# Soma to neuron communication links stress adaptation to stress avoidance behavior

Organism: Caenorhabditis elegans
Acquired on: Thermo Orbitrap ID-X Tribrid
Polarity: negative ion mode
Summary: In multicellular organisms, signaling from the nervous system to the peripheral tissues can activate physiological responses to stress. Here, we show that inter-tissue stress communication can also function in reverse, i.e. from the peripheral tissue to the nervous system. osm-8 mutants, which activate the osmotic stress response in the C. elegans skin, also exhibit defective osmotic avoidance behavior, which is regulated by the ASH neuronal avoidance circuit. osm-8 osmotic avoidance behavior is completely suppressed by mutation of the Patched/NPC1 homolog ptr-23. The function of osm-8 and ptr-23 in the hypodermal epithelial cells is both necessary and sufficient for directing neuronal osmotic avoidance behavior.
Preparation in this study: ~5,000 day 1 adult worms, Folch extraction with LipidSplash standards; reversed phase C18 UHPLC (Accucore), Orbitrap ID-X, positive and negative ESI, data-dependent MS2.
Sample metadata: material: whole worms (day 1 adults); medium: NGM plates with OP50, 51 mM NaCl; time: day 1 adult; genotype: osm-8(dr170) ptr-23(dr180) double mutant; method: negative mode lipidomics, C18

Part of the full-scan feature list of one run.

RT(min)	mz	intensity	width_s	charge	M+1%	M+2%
21.15	917.7798	5.6e4	3	1	64	-
21.15	287.9900	1.2e5	7	-	-	-
21.18	929.7799	1.1e5	4	1	61	28
21.18	287.9834	5.0e4	22	-	-	-
21.22	943.7951	1.4e5	3	1	68	25
21.25	990.6253	2.3e5	4	1	55	18
21.25	958.8141	5.9e4	4	-	-	-
21.25	287.9838	4.7e4	8	-	-	-
21.29	931.7957	6.9e4	4	1	69	25
21.31	294.1788	9.1e4	124	-	-	-
21.31	283.2549	5.4e4	10	-	-	-
21.32	285.9996	3.8e5	223	-	-	-
21.32	350.0094	1.9e5	38	1	13	-
21.32	945.8111	5.5e4	4	1	90	-
21.33	305.9866	1.0e5	34	-	-	-
21.33	368.2413	4.5e4	13	1	23	-
21.35	957.8108	8.7e4	3	-	-	-
21.35	287.9840	4.8e4	8	-	-	-
21.36	1021.8632	3.0e5	7	1	76	26
21.36	311.2054	4.8e4	44	-	-	-
21.37	289.9924	2.2e5	182	-	-	-
21.37	289.0340	1.1e5	41	-	-	-
21.37	286.0359	7.5e4	66	-	-	-
21.38	971.8264	1.2e5	3	1	62	24
21.41	1018.6567	1.3e5	3	1	64	16
21.42	255.2361	6.0e4	8	-	-	-
21.45	287.9855	5.1e4	3	-	-	-
21.48	288.0044	5.5e4	68	-	-	-
21.49	512.2441	4.8e4	24	-	-	-
21.51	310.2021	2.1e5	116	-	-	-
21.51	287.9842	5.1e4	9	-	-	-
21.52	283.2545	5.4e4	12	-	-	-
21.52	475.0000	4.8e4	77	-	-	-
21.54	265.9466	7.9e4	69	-	-	-
21.56	1194.0102	4.4e4	7	1	85	-
21.56	1046.6881	5.9e4	4	1	67	24
21.56	287.9836	5.3e4	10	-	-	-
21.61	990.8324	4.9e4	4	1	86	41
21.62	353.1962	5.8e4	40	-	-	-
21.63	250.1446	5.5e4	58	-	-	-
21.63	256.9630	4.7e4	52	-	-	-
21.64	314.0096	4.3e4	26	-	-	-
21.65	341.9655	1.1e5	76	-	-	-
21.65	290.0288	4.7e4	51	-	-	-
21.66	389.2916	8.3e4	286	-	-	-
21.66	287.9833	4.8e4	7	-	-	-
21.66	263.9496	2.3e5	75	-	-	-
21.68	283.2722	5.9e4	13	-	-	-
21.68	288.0024	5.6e4	23	-	-	-
21.68	1004.8481	5.3e4	7	-	-	-
21.69	432.9531	1.3e5	121	-	-	-
21.69	301.9733	5.2e4	22	-	-	-
21.70	283.2557	4.4e4	5	-	-	-
21.71	1222.0422	1.3e5	7	1	94	-
21.74	287.9900	1.1e5	3	-	-	-
21.75	1224.0484	4.3e4	7	-	-	-
21.75	474.9637	7.8e4	116	-	-	-
21.76	283.2544	5.1e4	15	-	-	-
21.76	287.9835	4.6e4	8	-	-	-
21.78	1018.8642	6.1e4	4	1	56	35
21.82	372.9714	8.4e4	115	-	-	-
21.85	1304.1659	1.0e5	4	1	129	63
21.85	1307.1386	8.0e4	4	1	116	57
21.86	1250.0734	1.3e5	7	1	79	44
21.86	1280.1211	5.6e4	4	1	78	64
21.87	290.9685	3.5e5	131	-	-	-
21.87	292.1916	1.1e5	413	-	-	-
21.88	283.2540	5.5e4	18	-	-	-
21.91	346.2594	1.7e5	285	-	-	-
21.95	417.3217	1.6e5	285	-	-	-
21.95	283.2558	5.0e4	6	-	-	-
21.95	399.3294	4.7e4	164	1	22	-
22.02	1278.1043	6.2e4	6	1	68	36
22.02	391.3055	8.4e4	274	-	-	-
22.07	292.0248	6.7e4	290	-	-	-
22.09	299.2014	9.6e4	250	-	-	-
22.09	283.2744	6.0e4	146	-	-	-
22.09	288.0041	5.2e4	40	-	-	-
22.16	283.2723	6.0e4	4	-	-	-
22.19	301.2170	7.8e4	252	-	-	-
22.28	283.2551	5.7e4	13	-	-	-
22.30	277.1806	1.6e5	287	-	-	-
22.31	418.3251	4.9e4	117	-	-	-
22.34	278.1841	4.4e4	73	-	-	-
22.35	391.3145	6.8e4	250	-	-	-
22.42	275.1650	4.6e4	172	-	-	-
22.44	283.2541	5.9e4	13	-	-	-
22.44	325.1841	5.7e4	162	-	-	-
22.45	507.3538	1.2e5	289	-	-	-
22.52	255.2362	5.9e4	3	-	-	-
22.59	613.5590	5.1e4	208	-	-	-
22.69	508.3569	4.3e4	114	-	-	-
22.70	283.2545	5.3e4	23	-	-	-
22.87	283.2560	5.0e4	4	-	-	-
22.88	283.2544	4.8e4	8	-	-	-
22.92	255.2362	6.1e4	5	-	-	-
23.03	297.9890	5.2e4	130	-	-	-
23.05	283.2545	5.0e4	8	-	-	-
23.12	283.2547	5.9e4	10	-	-	-
23.13	283.2551	5.2e4	10	-	-	-
23.18	683.1004	7.1e4	346	-	-	-
23.27	283.2560	5.1e4	4	-	-	-
23.27	473.2176	4.7e4	154	-	-	-
23.32	283.2543	5.0e4	16	-	-	-
23.42	283.2550	5.5e4	10	-	-	-
23.45	283.2543	4.8e4	9	-	-	-
23.46	311.1684	5.7e4	227	-	-	-
23.60	255.2361	6.5e4	3	-	-	-
23.64	451.3244	9.9e4	259	-	-	-
23.73	283.2560	5.9e4	12	-	-	-
23.88	283.2543	5.2e4	24	-	-	-
23.97	283.2559	5.2e4	6	-	-	-
23.99	463.3454	6.8e4	254	-	-	-
24.08	265.0480	1.7e5	283	-	-	-
24.10	283.2557	4.9e4	6	-	-	-
24.27	283.2559	5.6e4	7	-	-	-
24.37	283.2539	5.0e4	15	-	-	-
24.45	283.2553	5.5e4	21	-	-	-
24.56	283.2559	4.6e4	4	-	-	-
24.62	283.2732	5.0e4	61	-	-	-
24.69	283.2544	4.8e4	26	-	-	-
24.78	387.9554	6.2e4	189	-	-	-
24.80	255.2361	6.2e4	10	-	-	-
24.96	287.9984	5.7e4	3	-	-	-
25.00	283.2553	4.5e4	33	-	-	-
25.09	447.2698	1.0e5	200	-	-	-
25.14	419.2386	7.0e4	142	-	-	-
25.21	283.2550	4.6e4	18	-	-	-
25.23	283.9529	4.7e4	97	-	-	-
25.26	265.1478	6.1e4	248	-	-	-
25.32	283.2557	4.8e4	7	-	-	-
25.52	362.9812	9.5e4	179	-	-	-
25.60	280.9784	8.6e4	160	-	-	-
25.61	283.2559	4.8e4	13	-	-	-
25.65	337.2358	1.7e5	225	-	-	-
25.67	365.2669	3.2e5	246	-	-	-
25.72	283.2559	5.1e4	10	-	-	-
25.76	452.0158	5.5e4	126	-	-	-
25.79	367.0382	1.9e5	204	-	-	-
25.81	474.9775	5.3e4	44	-	-	-
25.82	366.2702	7.5e4	217	-	-	-
25.83	283.2557	4.8e4	3	-	-	-
25.85	283.2559	5.2e4	9	-	-	-
25.87	285.0354	1.6e5	224	-	-	-
26.03	307.9974	1.0e5	163	-	-	-
26.03	283.2559	4.6e4	6	-	-	-
26.05	365.9557	6.1e4	115	-	-	-
26.07	392.9746	5.7e4	123	-	-	-
26.16	390.0002	1.7e5	144	-	-	-
26.33	449.0413	1.5e5	156	-	-	-
26.33	369.9969	1.4e5	222	-	-	-
26.33	531.0444	9.5e4	26	-	-	-
26.33	613.0473	8.0e4	7	-	-	-
26.33	444.9841	7.2e4	28	-	-	-
26.33	294.9867	5.3e4	6	-	-	-
26.33	526.9877	5.1e4	8	-	-	-
26.33	695.0502	5.1e4	5	-	-	-
26.34	797.0404	2.5e5	5	-	-	-
26.34	291.0072	2.3e5	6	-	-	-
26.34	481.9821	2.1e5	6	-	-	-
26.34	373.0100	2.0e5	6	-	-	-
26.34	317.9765	1.7e5	7	-	-	-
26.34	399.9791	1.7e5	6	-	-	-
26.34	537.0162	1.6e5	6	-	-	-
26.34	472.0032	1.5e5	81	-	-	-
26.34	455.0131	1.5e5	6	-	-	-
26.34	554.0064	1.3e5	7	-	-	-
26.34	403.0206	1.1e5	7	-	-	-
26.34	619.0191	1.1e5	4	-	-	-
26.34	485.0026	9.6e4	6	-	-	-
26.34	636.0093	9.6e4	6	-	-	-
26.34	465.2338	8.4e4	7	-	-	-
26.34	321.0177	8.4e4	7	-	-	-
26.34	701.0219	8.1e4	6	-	-	-
26.34	562.9876	7.7e4	6	-	-	-
26.34	350.1604	7.6e4	12	1	29	-
26.34	381.0088	7.6e4	7	-	-	-
26.34	485.0237	7.4e4	6	-	-	-
26.34	463.0118	7.3e4	7	-	-	-
26.34	649.0090	6.8e4	5	-	-	-
26.34	453.2337	5.9e4	7	-	-	-
26.34	297.0951	5.2e4	7	-	-	-
26.34	319.0021	5.2e4	8	-	-	-
26.34	355.9947	5.2e4	5	-	-	-
26.34	481.2288	5.2e4	8	-	-	-
26.34	523.2756	5.1e4	8	-	-	-
26.34	608.9919	5.0e4	7	-	-	-
26.34	563.9850	4.9e4	4	-	-	-
26.34	718.0124	4.9e4	6	-	-	-
26.34	417.2489	4.7e4	10	-	-	-
26.34	255.0484	4.6e4	10	-	-	-
26.34	509.2600	4.4e4	7	-	-	-
26.37	675.0226	3.1e5	5	1	18	-
26.37	757.0256	2.8e5	5	1	16	-
26.37	839.0281	1.8e5	5	-	-	-
26.37	398.9814	1.7e5	6	-	-	-
26.37	407.1918	1.7e5	7	1	18	-
26.37	316.9786	1.5e5	6	-	-	-
26.37	480.9844	1.4e5	6	-	-	-
26.37	511.0169	1.4e5	7	-	-	-
26.37	299.0059	1.3e5	7	-	-	-
26.37	391.1969	1.3e5	9	1	24	-
26.37	449.2388	1.0e5	6	1	29	-
26.37	419.1918	9.5e4	7	-	-	-
26.37	477.2336	9.5e4	9	-	-	-
26.37	379.1969	9.5e4	8	-	-	-
26.37	567.0268	8.9e4	6	-	-	-
26.37	435.2231	8.9e4	9	-	-	-
26.37	402.9997	8.1e4	6	-	-	-
26.37	395.1919	7.9e4	6	-	-	-
26.37	567.0058	7.8e4	7	-	-	-
26.37	433.2438	7.2e4	9	-	-	-
26.37	881.0161	7.2e4	5	-	-	-
26.37	493.2651	7.0e4	6	-	-	-
26.37	459.2596	6.5e4	9	-	-	-
26.37	405.2124	6.5e4	9	-	-	-
26.37	477.2701	6.2e4	9	-	-	-
26.37	489.2700	6.2e4	9	-	-	-
26.37	535.2755	6.1e4	8	-	-	-
26.37	482.9792	6.1e4	6	-	-	-
26.37	333.1916	6.0e4	11	-	-	-
26.37	491.2494	6.0e4	9	-	-	-
26.37	400.9766	5.9e4	6	-	-	-
26.37	437.2387	5.9e4	6	-	-	-
26.37	318.9742	5.8e4	5	-	-	-
26.37	377.2175	5.7e4	9	-	-	-
26.37	521.2601	5.7e4	6	-	-	-
26.37	505.2651	5.4e4	10	-	-	-
26.37	401.0050	5.2e4	7	-	-	-
26.37	533.2961	5.1e4	9	-	-	-
26.37	503.2492	5.1e4	6	-	-	-
26.37	491.2859	5.0e4	7	-	-	-
26.37	475.2179	5.0e4	10	-	-	-
26.37	519.2808	4.9e4	9	-	-	-
26.37	473.2748	4.6e4	10	-	-	-
26.37	320.9968	4.6e4	7	-	-	-
26.37	533.2597	4.5e4	6	-	-	-
26.37	539.2707	4.5e4	8	-	-	-
26.37	517.2650	4.5e4	9	-	-	-
26.37	503.2857	4.4e4	9	-	-	-
26.37	451.2181	4.3e4	9	-	-	-
26.39	593.0200	3.2e5	7	1	19	-
26.39	799.0136	1.1e5	6	-	-	-
26.42	509.0214	6.8e4	8	-	-	-
26.42	610.9598	6.4e4	7	-	-	-
26.42	692.9630	4.8e4	5	-	-	-
26.42	574.9932	4.8e4	7	-	-	-
26.45	446.9540	1.3e5	9	1	11	-
26.45	528.9570	9.5e4	7	-	-	-
26.45	345.0152	9.2e4	9	-	-	-
26.45	427.0183	8.2e4	10	-	-	-
26.45	492.9900	5.0e4	9	-	-	-
26.46	282.9480	3.4e5	9	-	-	-
26.46	364.9509	2.0e5	9	-	-	-
26.46	410.9870	4.8e4	7	-	-	-
26.46	305.0592	4.4e4	9	-	-	-
26.47	260.8731	9.9e4	6	-	-	-
26.47	276.8743	7.9e4	3	-	-	-
26.48	358.9456	4.6e4	9	-	-	-
26.49	342.8760	5.8e4	6	-	-	-
26.49	424.8790	4.3e4	6	-	-	-
26.49	256.8654	6.2e4	12	-	-	-
26.51	272.8830	5.8e4	5	-	-	-
26.51	254.8648	4.3e4	7	-	-	-
26.55	365.0312	5.4e4	13	-	-	-
26.55	447.0343	4.4e4	8	-	-	-
26.57	283.0284	1.0e5	25	-	-	-
26.62	288.0304	5.9e4	30	-	-	-
